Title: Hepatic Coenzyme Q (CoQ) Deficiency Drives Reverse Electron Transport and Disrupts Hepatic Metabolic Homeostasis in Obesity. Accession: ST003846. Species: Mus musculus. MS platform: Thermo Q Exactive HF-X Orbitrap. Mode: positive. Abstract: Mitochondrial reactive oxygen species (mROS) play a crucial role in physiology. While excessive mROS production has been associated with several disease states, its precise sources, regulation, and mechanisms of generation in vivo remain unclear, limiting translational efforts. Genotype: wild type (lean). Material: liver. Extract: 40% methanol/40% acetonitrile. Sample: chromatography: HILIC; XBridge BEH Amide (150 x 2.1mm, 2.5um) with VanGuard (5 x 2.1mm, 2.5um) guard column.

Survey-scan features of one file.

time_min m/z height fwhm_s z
1.36 177.007 2.4e5 15 -
1.36 157.975 2.3e5 20 -
1.38 114.092 1.9e6 11 -
1.38 158.997 6.6e5 11 -
1.38 238.168 3.3e5 18 -
1.38 246.066 2.8e5 23 -
1.38 218.034 2.6e5 15 -
1.38 221.172 2.4e5 11 -
1.40 503.136 5.8e5 14 1
1.40 520.125 3.6e5 16 1
1.42 904.591 4.5e5 15 1
1.45 327.032 4.8e5 21 1
1.45 816.622 3.4e5 25 -
1.45 242.075 2.4e5 36 -
1.47 180.979 1.9e6 10 -
1.47 262.982 8.4e5 25 -
1.47 141.005 6.4e5 10 -
1.51 324.059 4.9e5 27 -
1.51 343.045 4.5e5 19 1
1.51 329.030 3.4e5 23 -
1.57 341.048 5.8e5 19 1
1.79 121.966 2.7e5 12 -
1.84 496.340 2.0e7 4 1
1.84 524.371 9.3e6 5 1
1.84 520.340 4.0e6 4 1
1.84 400.342 3.0e6 4 -
1.84 522.356 1.7e6 4 -
1.84 424.342 1.7e6 4 -
1.84 454.293 9.3e5 5 -
1.84 482.324 6.9e5 5 -
1.84 372.311 5.9e5 7 -
1.84 370.295 3.1e5 4 -
1.86 758.570 7.9e7 5 1
1.86 760.585 2.9e7 5 1
1.86 786.601 2.7e7 5 1
1.86 806.569 2.2e7 5 1
1.86 782.569 1.9e7 5 1
1.86 810.601 1.1e7 5 1
1.86 784.586 9.1e6 5 1
1.86 123.056 7.8e6 5 1
1.86 834.601 6.3e6 5 1
1.86 764.523 4.0e6 5 1
1.86 756.555 3.6e6 5 1
1.86 768.554 3.0e6 7 1
1.86 734.570 2.9e6 5 1
1.86 780.553 2.7e6 6 1
1.86 703.575 2.0e6 5 1
1.86 832.585 1.8e6 5 1
1.86 732.554 1.8e6 5 1
1.86 792.554 1.4e6 6 1
1.86 740.523 1.4e6 6 1
1.86 716.523 1.1e6 6 1
1.86 744.555 1.0e6 6 1
1.86 790.538 9.7e5 5 1
1.86 772.585 8.3e5 5 1
1.86 518.322 8.2e5 5 -
1.86 184.073 7.4e5 5 -
1.86 804.553 7.0e5 6 1
1.86 830.570 5.9e5 5 1
1.86 742.540 4.7e5 6 1
1.86 546.354 3.9e5 6 -
1.86 746.572 3.8e5 5 1
1.86 730.539 3.8e5 5 1
1.86 253.101 2.9e5 5 -
1.86 800.616 2.7e5 6 1
1.86 811.669 2.6e5 6 1
1.86 796.586 2.5e5 6 1
1.86 808.514 2.4e5 7 1
1.86 774.602 2.3e5 6 1
1.86 746.606 2.3e5 6 1
1.86 876.560 2.2e5 8 1
1.86 542.322 2.2e5 6 -
1.88 904.591 1.0e6 7 1
1.88 813.685 5.1e5 7 1
1.88 836.544 5.1e5 10 1
1.88 533.326 3.9e5 10 -
1.88 828.552 3.3e5 10 1
1.88 785.653 2.7e5 10 -
1.88 627.535 2.6e5 7 1
1.90 812.544 3.7e5 9 1
1.90 816.622 2.5e5 10 1
1.92 305.132 2.7e5 9 -
2.00 130.159 4.2e5 8 1
2.14 145.986 2.3e5 23 -
2.19 179.035 4.1e5 12 1
2.28 414.132 7.3e6 5 1
2.28 436.113 1.4e6 5 1
2.28 159.008 8.4e5 7 1
2.28 200.034 4.9e5 7 1
2.28 219.040 3.8e5 4 -
2.28 458.095 2.8e5 8 1
2.28 241.011 2.6e5 7 -
2.28 177.018 2.2e5 7 -
2.38 104.993 1.2e6 48 -
2.38 179.035 5.9e5 9 1
2.38 233.915 5.3e5 11 1
2.40 144.982 5.3e6 12 -
2.40 146.980 2.5e6 12 1
2.40 103.956 7.7e5 12 -
2.40 262.982 7.3e5 47 -
2.40 128.954 7.0e5 14 -
2.40 121.967 5.1e5 12 -
2.40 105.954 4.0e5 11 -
2.40 186.009 4.0e5 10 1
2.40 186.996 3.5e5 46 -
2.40 123.965 2.3e5 12 -
2.42 260.186 2.2e5 7 1
2.47 158.013 1.4e6 142 -
2.51 173.079 2.4e6 36 1
2.53 136.062 1.5e6 9 1
2.60 268.104 7.0e6 7 1
2.67 114.067 2.2e6 7 1
2.67 113.035 2.2e5 6 -
2.70 137.046 5.3e6 7 1
2.72 261.131 3.4e6 145 1
2.72 305.157 1.3e6 144 1
2.72 156.984 6.7e5 11 1
2.72 115.958 4.3e5 11 -
2.72 349.183 3.4e5 96 -
2.83 217.105 6.1e6 145 -
2.83 246.170 2.5e5 16 1
2.90 400.116 2.6e6 7 1
2.90 422.098 3.6e5 7 1
2.92 203.015 2.3e5 7 -
3.16 180.979 1.2e6 42 1
3.16 123.965 4.1e5 87 -
3.16 188.007 2.5e5 30 -
3.16 220.971 2.3e5 35 -
3.19 186.009 5.9e5 30 -
3.30 137.046 6.2e5 7 1
3.30 291.070 3.3e5 7 1
3.32 262.982 9.3e5 38 1
3.32 160.076 3.0e5 9 1
3.32 198.989 2.6e5 88 -
3.34 200.023 6.0e5 142 -
3.34 222.005 2.6e5 43 -
3.43 179.035 1.1e6 28 1
3.43 162.009 3.1e5 27 -
3.48 210.989 3.6e5 11 1
3.50 232.154 3.1e6 12 1
3.50 135.003 1.0e6 11 1
3.64 179.035 7.7e5 24 -
3.66 181.033 3.4e5 24 1
3.73 188.071 4.2e5 7 1
3.73 205.097 3.3e5 8 1
3.77 262.982 8.9e5 40 1
3.79 218.108 5.2e5 144 1
3.84 166.086 1.9e6 8 1
3.84 120.081 1.2e6 8 1
3.86 104.993 1.6e6 88 -
3.86 186.996 4.8e5 42 -
3.90 144.982 8.7e6 89 -
3.90 146.980 4.1e6 89 1
3.90 103.956 1.4e6 86 -
4.04 132.102 3.7e6 10 1
4.04 86.097 1.4e6 10 1
4.04 176.066 4.6e5 10 1
4.04 188.054 3.5e5 10 1
4.09 121.966 8.7e5 87 -
4.09 105.954 7.2e5 84 -
4.09 145.986 3.8e5 87 -
4.11 233.915 9.1e5 55 -
4.11 235.913 8.2e5 55 -
4.16 413.138 2.3e5 9 1
4.20 128.954 1.0e6 50 -
4.23 173.079 3.2e6 98 1
4.27 218.139 4.2e6 9 1
4.27 212.103 3.1e5 7 1
4.27 158.118 2.2e5 7 -
4.30 195.123 6.0e6 68 1
4.30 239.149 5.1e6 225 1
4.30 175.058 1.0e6 7 1
4.30 186.009 8.1e5 52 1
4.30 256.175 7.6e5 215 -
4.30 133.086 6.3e5 61 1
4.30 122.081 5.9e5 9 1
4.30 88.076 5.1e5 142 1
4.30 137.107 3.0e5 20 1
4.30 177.112 2.7e5 103 1
4.33 151.097 1.7e6 14 1
4.33 89.060 6.1e5 19 1
4.33 100.113 3.4e5 67 1
4.33 168.123 2.3e5 13 1
4.35 141.066 6.4e5 6 -
4.35 157.061 3.5e5 6 -
4.35 262.091 3.4e5 6 1
4.38 211.069 1.6e6 7 1
4.38 198.087 4.1e5 7 1
4.38 189.087 3.7e5 12 -
4.38 130.050 2.3e5 14 -
4.42 148.004 1.8e6 12 -
4.42 251.037 8.2e5 8 1
4.42 127.025 5.5e5 11 -
4.42 398.033 2.3e5 11 -
4.44 126.022 2.6e7 11 1
4.44 108.012 7.1e5 11 -
4.46 86.097 1.1e6 13 1
4.46 156.042 3.0e5 5 -
4.46 118.109 2.4e5 5 1
4.48 132.102 2.3e6 13 1
4.48 221.035 5.4e5 14 1
4.50 235.165 8.1e6 9 1
4.50 334.184 5.1e5 12 1
4.50 118.110 3.4e5 4 1
4.50 118.063 2.3e5 7 -
4.53 118.087 8.9e7 14 1
4.53 119.090 5.5e6 14 1
4.55 140.068 1.6e7 13 1
4.55 257.147 1.2e7 10 1
4.57 176.139 8.0e5 17 1
4.57 156.042 5.3e5 12 1
4.65 128.954 4.5e5 20 -
4.65 186.009 4.0e5 16 1
4.65 122.081 3.7e5 13 1
4.68 233.915 4.9e5 13 1
4.68 129.102 4.5e5 7 1
4.72 173.079 2.0e6 15 1
4.76 150.058 4.1e5 15 1
4.76 121.966 2.9e5 15 -
4.86 179.035 1.6e6 5 -
4.86 74.097 7.3e5 7 1
4.86 267.968 5.9e5 5 -
4.86 297.202 5.4e5 5 1
4.86 269.966 5.1e5 5 -
4.86 162.009 2.6e5 8 -
4.95 138.055 1.2e6 11 1
4.95 245.972 2.2e5 29 -
4.97 168.044 2.3e5 11 -
5.08 169.986 9.3e5 53 1
5.08 203.053 2.2e5 13 -
5.12 128.018 1.0e6 23 1
5.12 108.012 5.7e5 23 1
5.12 127.025 5.2e5 21 -
5.12 251.037 4.7e5 19 1
5.15 204.996 6.4e5 23 1
5.17 104.107 9.5e7 11 1
5.17 105.111 6.4e6 11 1
5.19 393.209 2.2e5 12 1
5.21 388.254 4.9e5 21 1
5.21 104.126 2.3e5 8 1
5.23 138.055 3.3e6 7 1
5.23 305.157 2.8e6 16 1
5.23 283.175 1.8e6 239 1
5.23 300.202 1.5e6 239 -
5.23 344.228 1.2e6 215 1
5.23 349.183 8.6e5 13 1
5.23 327.201 3.8e5 215 1
5.23 160.037 3.5e5 5 1
5.23 182.081 3.5e5 8 1
5.25 140.002 9.9e6 61 1
5.25 338.968 2.9e5 21 -
5.28 204.123 4.3e7 7 1
5.28 261.131 5.2e6 38 1
5.28 181.029 4.1e6 65 1
5.28 226.105 2.1e6 5 1
5.28 167.032 6.9e5 5 -
5.28 85.029 3.1e5 7 -
5.30 165.051 3.0e5 65 1
5.30 297.991 2.6e5 40 1
5.32 180.979 1.9e6 42 1
5.32 200.023 1.4e6 43 1
5.32 262.982 1.3e6 15 1
5.32 186.996 4.5e5 13 1
5.32 222.005 3.6e5 20 1
5.32 233.915 2.8e5 24 -
5.32 344.985 2.3e5 15 1
5.32 143.995 2.2e5 47 -
5.34 217.105 6.1e6 37 1
5.34 98.976 1.5e6 46 1
5.34 199.001 2.8e5 70 1
5.37 104.071 2.0e6 7 1
5.37 184.091 6.8e5 7 1
5.37 130.087 3.4e5 7 -
5.37 162.050 3.1e5 7 -
5.39 118.087 2.6e6 9 1
5.39 72.082 7.4e5 8 1
5.39 116.107 4.2e5 7 1
5.46 205.068 7.9e5 6 1
5.46 383.116 4.6e5 13 -
5.46 211.069 3.5e5 6 1
5.46 126.092 3.2e5 6 -
5.46 143.118 2.8e5 6 -
5.46 145.986 2.4e5 22 -
5.46 186.009 2.3e5 24 -
5.48 179.035 6.8e5 17 1
5.52 162.009 2.6e5 15 -
5.52 301.021 2.4e5 15 -
5.55 203.053 1.8e7 13 1
5.55 120.102 5.9e6 7 1
5.55 144.982 5.6e6 24 -
5.55 248.149 3.5e6 7 1
5.55 146.980 2.5e6 24 -
5.55 279.039 1.4e6 15 1
5.55 103.956 9.5e5 22 -
5.55 137.071 7.5e5 5 -
5.55 105.954 4.6e5 24 -
5.55 121.967 4.5e5 21 -
5.55 158.997 3.6e5 32 1
5.55 399.081 3.3e5 12 1
5.55 290.076 2.5e5 9 2
5.57 102.092 4.9e5 7 -
5.59 413.138 6.4e5 6 1
5.61 235.913 2.5e5 24 -
5.63 116.071 6.9e6 8 1
5.63 204.134 5.1e5 12 1
5.63 160.035 3.5e5 7 -
5.67 252.078 1.0e6 7 1
5.67 132.102 8.0e5 7 1
5.67 268.052 2.6e5 7 1
5.70 230.096 3.3e6 6 1
5.70 186.106 3.5e5 6 -
5.75 158.013 1.8e6 38 -
5.75 104.993 1.6e6 18 -
5.75 186.996 4.4e5 16 -
5.75 198.989 3.9e5 17 1
5.77 173.079 1.7e6 37 -
5.77 128.954 9.6e5 38 -
5.77 220.971 2.3e5 14 -
5.80 144.982 3.4e6 7 1
5.80 103.956 5.1e5 7 -
5.80 121.966 3.5e5 7 -
5.80 105.954 2.5e5 6 -
5.85 245.107 2.1e6 6 1
5.85 144.928 7.1e5 6 -
5.85 179.035 6.9e5 6 -
5.85 278.956 4.7e5 6 -
5.85 184.090 3.0e5 6 -
5.85 202.969 2.6e5 5 -
5.87 283.063 1.4e7 6 1
5.87 321.018 3.3e6 8 -
5.90 218.943 3.0e6 9 1
5.90 196.953 4.9e5 14 1
5.90 96.928 3.4e5 9 -
5.90 96.926 2.3e5 8 -
5.92 136.940 5.4e7 5 1
5.92 234.917 3.0e7 5 1
5.92 332.894 2.2e7 5 1
5.92 176.875 8.4e6 8 1
5.92 528.848 3.8e6 5 1
5.92 430.871 3.1e6 5 1
5.92 316.920 2.8e6 8 1
5.92 626.825 2.7e6 5 1
5.92 94.930 2.3e6 9 -
5.92 290.884 1.4e6 5 1
5.92 294.929 1.3e6 9 1
5.92 414.897 1.3e6 5 1
5.92 392.906 1.2e6 8 1
5.92 372.829 7.9e5 5 -
5.92 512.875 7.7e5 5 1
5.92 192.907 6.5e5 5 -
5.92 724.803 6.2e5 5 -
5.92 336.890 6.1e5 5 -
5.92 610.852 5.8e5 5 1
5.92 470.807 5.2e5 5 -
5.92 238.913 4.8e5 5 -
5.92 666.761 4.3e5 5 -
5.92 726.800 3.4e5 5 -
5.92 822.780 3.3e5 5 -
5.92 568.784 3.0e5 5 -
5.92 140.936 3.0e5 5 -
5.92 490.884 2.9e5 6 1
5.92 409.183 2.8e5 14 1
5.92 532.844 2.8e5 5 -
5.92 708.828 2.7e5 5 -
5.92 374.827 2.6e5 5 -
5.92 630.822 2.6e5 5 -
5.92 764.738 2.5e5 5 -
5.92 588.861 2.4e5 5 -
5.92 668.759 2.2e5 5 -
5.94 84.912 6.5e5 6 -
5.94 86.909 2.6e5 6 -
5.96 365.157 8.7e5 15 1
5.96 274.910 3.6e5 9 -
5.96 198.053 3.2e5 5 -
5.98 233.079 5.7e6 15 1
5.98 277.105 4.6e6 16 1
5.98 321.131 2.2e6 15 1
5.98 189.053 1.8e6 9 1
5.98 160.902 1.5e6 8 -
5.98 120.967 5.6e5 15 -
5.98 300.946 3.9e5 7 1
5.98 376.933 2.7e5 7 -
5.98 162.900 2.2e5 8 -
6.00 179.035 4.6e6 6 -
6.00 181.033 2.0e6 4 1
6.00 162.009 7.3e5 6 -
6.00 278.956 5.0e5 10 -
6.00 164.007 3.2e5 6 -
6.00 202.969 2.9e5 10 -
6.05 144.928 6.6e5 16 -
6.07 158.013 1.5e6 20 -
6.07 129.066 5.7e5 6 -
6.10 146.980 3.4e6 17 1
6.10 145.986 3.0e5 17 -
6.12 181.029 3.4e6 22 1
6.12 121.967 7.4e5 17 1
6.12 186.009 4.4e5 14 1
6.15 233.915 5.6e5 14 -
6.15 235.913 4.6e5 14 -
6.17 110.027 6.6e5 6 -
